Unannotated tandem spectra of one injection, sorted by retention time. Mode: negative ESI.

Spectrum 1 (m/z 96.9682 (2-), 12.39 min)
m/z | I(rel)
60.7279 | 22
78.3625 | 20
78.9578 | 999
79.9561 | 133
84.4563 | 22
88.4627 | 21

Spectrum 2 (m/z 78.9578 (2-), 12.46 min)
m/z | I(rel)
59.8270 | 9
60.7295 | 9
61.9245 | 11
62.0481 | 15
62.3192 | 9
64.5404 | 11
66.1107 | 9
66.5804 | 9
78.9578 | 999
82.5719 | 8
84.4523 | 9
84.4570 | 15
88.4278 | 11

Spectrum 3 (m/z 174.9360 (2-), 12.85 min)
m/z | I(rel)
50.3401 | 15
60.7283 | 36
60.9884 | 25
61.5160 | 25
61.7127 | 21
61.9167 | 18
62.0492 | 20
62.8898 | 17
63.4169 | 16
63.7577 | 16
69.8712 | 21
71.0689 | 19
76.9688 | 230
78.9578 | 94
84.4548 | 29
84.6604 | 17
88.4618 | 17
89.1201 | 19
94.9794 | 303
96.9585 | 100
123.2452 | 17
156.9257 | 701
174.9362 | 999

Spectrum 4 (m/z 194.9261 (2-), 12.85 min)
m/z | I(rel)
79.9559 | 34
96.9588 | 999
214.8823 | 43

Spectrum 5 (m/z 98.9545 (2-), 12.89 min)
m/z | I(rel)
58.8248 | 19
60.5982 | 21
60.7288 | 23
60.9235 | 16
61.6491 | 37
61.9240 | 17
62.0489 | 23
64.2559 | 21
64.5388 | 27
66.4325 | 19
69.8335 | 17
69.8980 | 26
77.3867 | 17
78.3331 | 19
78.3613 | 21
79.9563 | 23
80.9432 | 20
81.9521 | 149
81.9602 | 19
84.4517 | 18
84.4568 | 29
88.4654 | 26
93.1854 | 20
98.9547 | 999
100.6508 | 25
114.7141 | 15

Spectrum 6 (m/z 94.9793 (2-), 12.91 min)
m/z | I(rel)
60.7282 | 24
61.5166 | 21
61.9157 | 24
62.0479 | 23
63.4143 | 27
69.8962 | 20
76.9688 | 999
78.3610 | 36
88.4625 | 25
90.5233 | 20
94.9793 | 935

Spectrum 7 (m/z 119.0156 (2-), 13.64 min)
m/z | I(rel)
59.3217 | 64
60.4694 | 54
60.7930 | 57
60.8602 | 60
60.9738 | 163
61.1191 | 56
62.0487 | 154
63.0714 | 55
64.1135 | 84
69.8984 | 58
71.1320 | 62
75.9611 | 71
76.9688 | 842
78.3603 | 52
78.3649 | 105
84.4544 | 69
85.0990 | 76
87.2973 | 52
92.9978 | 58
94.9795 | 641
100.6513 | 58
101.0044 | 89
104.7172 | 71
115.5435 | 66
119.0157 | 999
125.5117 | 62
134.0045 | 64
137.0265 | 67

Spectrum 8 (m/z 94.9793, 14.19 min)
m/z | I(rel)
76.9688 | 982
94.9793 | 999

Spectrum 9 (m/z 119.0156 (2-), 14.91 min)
m/z | I(rel)
59.0709 | 56
60.0819 | 57
60.3399 | 52
60.4668 | 48
60.9740 | 166
61.5165 | 43
61.9266 | 46
62.0481 | 52
62.0511 | 62
63.2755 | 50
63.5533 | 48
64.3981 | 51
65.5489 | 66
69.8975 | 63
69.9236 | 45
72.3582 | 46
76.9687 | 741
78.3617 | 69
78.3964 | 50
84.4548 | 92
86.8550 | 47
87.2977 | 52
94.9793 | 753
100.6540 | 76
101.0063 | 48
103.3367 | 55
115.5441 | 53
119.0156 | 999

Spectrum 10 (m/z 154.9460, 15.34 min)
m/z | I(rel)
52.5547 | 10
54.6656 | 12
60.4680 | 15
60.7269 | 12
62.0523 | 18
63.4151 | 14
65.5494 | 13
76.9691 | 20
78.3630 | 17
82.5711 | 12
84.4547 | 13
84.4598 | 22
88.4649 | 16
90.6761 | 11
91.7170 | 15
92.5548 | 10
100.6537 | 23
154.9462 | 999

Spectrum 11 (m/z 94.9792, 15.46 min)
m/z | I(rel)
76.9688 | 951
94.9793 | 999

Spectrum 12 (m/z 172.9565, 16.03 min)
m/z | I(rel)
76.9687 | 55
94.9790 | 26
154.9461 | 999
172.9568 | 273

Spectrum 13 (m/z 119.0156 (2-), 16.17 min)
m/z | I(rel)
59.4477 | 43
60.3396 | 55
60.4668 | 53
60.4697 | 67
60.5998 | 49
60.9740 | 198
61.2503 | 58
61.2534 | 49
62.4534 | 50
63.1375 | 47
63.4849 | 45
69.8995 | 73
74.1936 | 50
75.6185 | 51
76.9688 | 844
78.3643 | 94
83.1900 | 65
84.4575 | 88
88.4656 | 73
94.9793 | 868
101.0047 | 97
115.5505 | 66
119.0157 | 999
137.0264 | 76
139.2860 | 46

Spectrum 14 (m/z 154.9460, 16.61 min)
m/z | I(rel)
50.0327 | 9
62.0497 | 16
69.0038 | 10
69.8951 | 13
76.9688 | 21
154.9461 | 999

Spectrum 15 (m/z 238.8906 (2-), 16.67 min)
m/z | I(rel)
78.9577 | 306
158.9241 | 403
213.4997 | 15
220.8810 | 26
238.8909 | 999

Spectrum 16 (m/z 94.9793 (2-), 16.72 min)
m/z | I(rel)
76.9688 | 999
94.9793 | 920

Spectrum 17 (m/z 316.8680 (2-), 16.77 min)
m/z | I(rel)
59.3175 | 30
60.0844 | 33
62.5906 | 53
62.7343 | 34
62.9993 | 33
63.6945 | 38
64.2567 | 31
69.9003 | 35
78.3634 | 73
78.9576 | 243
79.3653 | 32
84.4577 | 63
84.6713 | 40
85.5468 | 36
87.9932 | 31
89.6632 | 33
90.5225 | 36
134.0054 | 53
156.9354 | 37
157.2645 | 36
192.3273 | 30
211.9476 | 51
211.9719 | 222
218.8919 | 82
236.9016 | 107
280.8471 | 711
298.8581 | 999
316.8683 | 121

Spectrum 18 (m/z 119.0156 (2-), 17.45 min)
m/z | I(rel)
58.6994 | 69
59.8274 | 60
60.0845 | 58
60.9738 | 157
61.2512 | 117
61.6486 | 83
62.0505 | 84
65.4032 | 60
75.9601 | 50
76.9688 | 993
78.3651 | 85
84.4565 | 66
84.4615 | 82
88.4671 | 62
94.9793 | 747
101.0051 | 86
116.9993 | 73
119.0157 | 999
137.0259 | 79

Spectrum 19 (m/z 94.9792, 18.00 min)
m/z | I(rel)
76.9687 | 991
94.9793 | 999

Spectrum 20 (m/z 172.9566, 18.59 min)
m/z | I(rel)
76.9687 | 63
94.9794 | 26
154.9461 | 999
172.9567 | 290

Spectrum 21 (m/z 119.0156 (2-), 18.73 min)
m/z | I(rel)
59.0712 | 40
60.3307 | 40
60.9739 | 154
61.1191 | 55
61.2507 | 53
62.0523 | 69
64.1143 | 53
65.5487 | 40
65.8414 | 49
69.8953 | 49
69.9085 | 42
75.9612 | 49
76.9687 | 748
78.3610 | 74
81.0846 | 44
84.4622 | 62
88.4317 | 49
88.4635 | 63
94.9794 | 688
100.6525 | 54
101.0052 | 67
103.3342 | 43
105.6810 | 46
119.0156 | 999

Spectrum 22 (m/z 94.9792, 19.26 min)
m/z | I(rel)
76.9687 | 937
94.9793 | 999

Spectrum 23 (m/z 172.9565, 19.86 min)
m/z | I(rel)
76.9687 | 70
94.9793 | 35
154.9461 | 999
172.9568 | 235

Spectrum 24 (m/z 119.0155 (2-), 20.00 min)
m/z | I(rel)
60.9738 | 147
61.2520 | 47
61.5154 | 68
61.9311 | 40
62.0566 | 57
62.1851 | 54
62.4547 | 41
62.7351 | 46
63.8336 | 59
65.8406 | 42
75.9611 | 47
76.9688 | 698
78.3639 | 60
81.1439 | 43
83.4008 | 52
84.4635 | 60
88.2935 | 41
88.4684 | 66
93.6800 | 44
94.9793 | 770
97.4664 | 41
100.7859 | 43
101.0046 | 68
105.6863 | 40
115.5476 | 63
116.9999 | 60
119.0155 | 999
137.0262 | 52

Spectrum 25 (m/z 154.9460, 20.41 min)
m/z | I(rel)
69.8991 | 11
76.9687 | 20
134.0063 | 13
154.9461 | 999

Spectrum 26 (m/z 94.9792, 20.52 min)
m/z | I(rel)
76.9687 | 940
94.9793 | 999

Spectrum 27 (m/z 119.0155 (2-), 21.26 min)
m/z | I(rel)
59.5107 | 41
59.9661 | 56
60.4692 | 39
60.7279 | 84
60.9739 | 111
62.0583 | 65
64.2546 | 41
70.9649 | 43
75.9612 | 46
76.9688 | 792
78.3628 | 49
84.4664 | 61
85.7495 | 43
88.4653 | 59
94.9794 | 692
100.6543 | 55
101.0052 | 50
110.2511 | 43
115.5471 | 55
116.9996 | 52
119.0156 | 999
134.0082 | 61
137.0258 | 60

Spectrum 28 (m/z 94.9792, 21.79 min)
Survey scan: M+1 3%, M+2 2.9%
m/z | I(rel)
76.9688 | 997
94.9793 | 999

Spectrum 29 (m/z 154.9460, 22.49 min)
m/z | I(rel)
60.9936 | 12
62.0591 | 15
66.8803 | 14
69.8985 | 14
76.9687 | 20
94.9798 | 14
134.0054 | 26
154.9462 | 999

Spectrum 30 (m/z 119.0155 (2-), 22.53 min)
m/z | I(rel)
55.9583 | 46
57.6027 | 44
59.3846 | 39
59.3877 | 38
60.0828 | 44
60.9739 | 134
62.0607 | 64
65.5486 | 55
69.8729 | 40
69.8966 | 40
75.9609 | 44
76.9688 | 737
78.3627 | 79
81.5464 | 33
81.9513 | 41
84.4690 | 47
84.4738 | 43
87.9729 | 39
88.4661 | 54
94.9792 | 695
101.0049 | 65
105.8559 | 39
115.5441 | 43
116.9999 | 48
119.0157 | 999
137.0269 | 39

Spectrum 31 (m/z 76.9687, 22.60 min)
m/z | I(rel)
54.0511 | 22
59.8285 | 19
59.9567 | 14
59.9660 | 51
60.0825 | 19
61.2512 | 33
62.0601 | 26
63.5541 | 19
65.4043 | 19
66.8805 | 18
67.3348 | 16
76.9687 | 999

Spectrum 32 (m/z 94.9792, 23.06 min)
m/z | I(rel)
76.9688 | 995
94.9793 | 999

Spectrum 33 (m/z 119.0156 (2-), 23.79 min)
m/z | I(rel)
55.7227 | 43
59.3862 | 39
60.9738 | 141
62.0621 | 78
62.7263 | 51
62.8640 | 42
64.2552 | 51
69.8729 | 48
69.8979 | 58
76.9688 | 805
78.3313 | 57
78.3618 | 62
82.5705 | 51
84.4738 | 61
87.3004 | 44
88.4661 | 51
94.9793 | 681
95.1918 | 45
100.6531 | 61
101.0050 | 66
117.0005 | 47
119.0156 | 999
130.5923 | 40
134.0074 | 62
137.0258 | 61

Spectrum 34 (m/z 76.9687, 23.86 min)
m/z | I(rel)
54.2716 | 17
54.8146 | 16
58.9481 | 15
59.0727 | 19
59.9660 | 52
60.0197 | 19
60.0833 | 18
60.4684 | 28
60.9891 | 16
61.7808 | 15
63.5532 | 17
65.2574 | 16
65.5484 | 21
69.8723 | 18
69.8997 | 18
76.9688 | 999

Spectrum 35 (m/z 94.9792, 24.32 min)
m/z | I(rel)
76.9688 | 994
94.9793 | 999

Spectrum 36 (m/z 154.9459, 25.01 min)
m/z | I(rel)
62.0636 | 14
62.0676 | 9
69.8999 | 12
76.9687 | 24
91.9576 | 9
134.0097 | 16
147.9251 | 9
154.9461 | 999

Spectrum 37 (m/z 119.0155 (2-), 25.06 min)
m/z | I(rel)
60.4679 | 50
60.9741 | 146
61.1189 | 50
61.5168 | 52
62.0635 | 73
62.3187 | 61
62.5900 | 46
62.7354 | 64
62.8630 | 56
69.8962 | 47
69.9000 | 45
70.4907 | 39
75.9612 | 73
76.9687 | 886
78.3615 | 53
78.3662 | 48
78.3942 | 55
83.3070 | 43
84.4773 | 80
87.5218 | 46
92.7310 | 38
94.9793 | 761
101.0054 | 76
116.4347 | 40
117.0001 | 44
119.0156 | 999
137.0263 | 53

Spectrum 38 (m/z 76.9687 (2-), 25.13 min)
m/z | I(rel)
59.9661 | 49
65.5479 | 19
76.9688 | 999
84.4747 | 30
86.8519 | 24
87.2990 | 19
94.9793 | 910

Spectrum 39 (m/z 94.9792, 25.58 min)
m/z | I(rel)
76.9688 | 950
94.9793 | 999

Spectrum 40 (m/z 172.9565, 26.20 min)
m/z | I(rel)
76.9687 | 67
94.9792 | 29
154.9461 | 999
172.9567 | 239

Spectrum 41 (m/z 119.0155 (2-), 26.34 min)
m/z | I(rel)
50.8355 | 39
59.0730 | 57
59.9558 | 45
60.8597 | 46
60.9739 | 149
61.7822 | 56
62.0665 | 52
62.4552 | 43
62.7335 | 46
63.5544 | 56
65.0400 | 37
66.4306 | 39
67.3327 | 49
72.8072 | 43
76.9687 | 723
78.3639 | 55
84.4781 | 51
84.4834 | 61
84.8844 | 45
88.4636 | 77
90.1935 | 36
94.9793 | 713
100.6563 | 47
101.0053 | 69
106.2541 | 37
116.9997 | 52
119.0157 | 999
137.0260 | 79

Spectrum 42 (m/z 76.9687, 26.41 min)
m/z | I(rel)
54.0519 | 18
59.9660 | 36
60.9888 | 19
61.2526 | 27
62.4026 | 16
62.7265 | 20
63.5535 | 19
66.8824 | 21
74.7155 | 15
76.9687 | 999

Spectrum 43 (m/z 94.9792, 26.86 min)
m/z | I(rel)
76.9687 | 999
94.9793 | 987

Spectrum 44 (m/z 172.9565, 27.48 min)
m/z | I(rel)
76.9687 | 60
94.9794 | 33
154.9461 | 999
172.9568 | 270

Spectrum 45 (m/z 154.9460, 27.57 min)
m/z | I(rel)
62.0694 | 10
76.9689 | 19
98.0617 | 8
123.8689 | 8
134.0089 | 12
136.9358 | 7
154.9460 | 999

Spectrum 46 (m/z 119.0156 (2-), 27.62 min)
m/z | I(rel)
50.6764 | 34
54.0593 | 36
59.0725 | 43
59.7013 | 54
60.8577 | 60
60.9738 | 145
60.9885 | 53
61.2516 | 60
61.5157 | 52
64.9689 | 57
69.9024 | 42
76.9688 | 738
78.3354 | 61
78.3648 | 61
78.7850 | 44
81.6565 | 37
84.4839 | 91
85.7492 | 43
88.4688 | 41
94.9793 | 661
98.9185 | 44
100.6535 | 45
100.7840 | 42
101.0051 | 61
116.9995 | 53
119.0156 | 999
137.0262 | 55

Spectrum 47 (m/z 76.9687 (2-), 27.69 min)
m/z | I(rel)
59.9660 | 42
60.4679 | 25
61.5151 | 25
63.5541 | 24
64.3967 | 23
65.2571 | 20
65.5488 | 20
76.9688 | 999
84.4856 | 20
88.4671 | 23
91.7189 | 22
94.9793 | 914

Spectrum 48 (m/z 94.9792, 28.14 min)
m/z | I(rel)
76.9687 | 980
94.9792 | 999

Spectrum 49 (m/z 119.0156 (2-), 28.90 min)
m/z | I(rel)
50.1298 | 39
55.6158 | 40
57.6045 | 43
60.9738 | 85
60.9882 | 51
61.5145 | 63
62.3190 | 54
62.4540 | 38
65.3809 | 38
65.7138 | 42
76.9687 | 730
78.3326 | 58
78.3636 | 78
84.4868 | 80
87.2995 | 53
88.4645 | 60
94.9793 | 680
101.0052 | 64
104.1586 | 40
116.9999 | 66
119.0157 | 999
134.0014 | 50
137.0269 | 64
139.1624 | 38

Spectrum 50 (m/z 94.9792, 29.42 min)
m/z | I(rel)
76.9687 | 945
94.9793 | 999

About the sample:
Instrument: Thermo Q Exactive Orbitrap
This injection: run type: blank
Project: Exogenous L-serine supply protects against retinopathy of prematurity in a murine model
Accession: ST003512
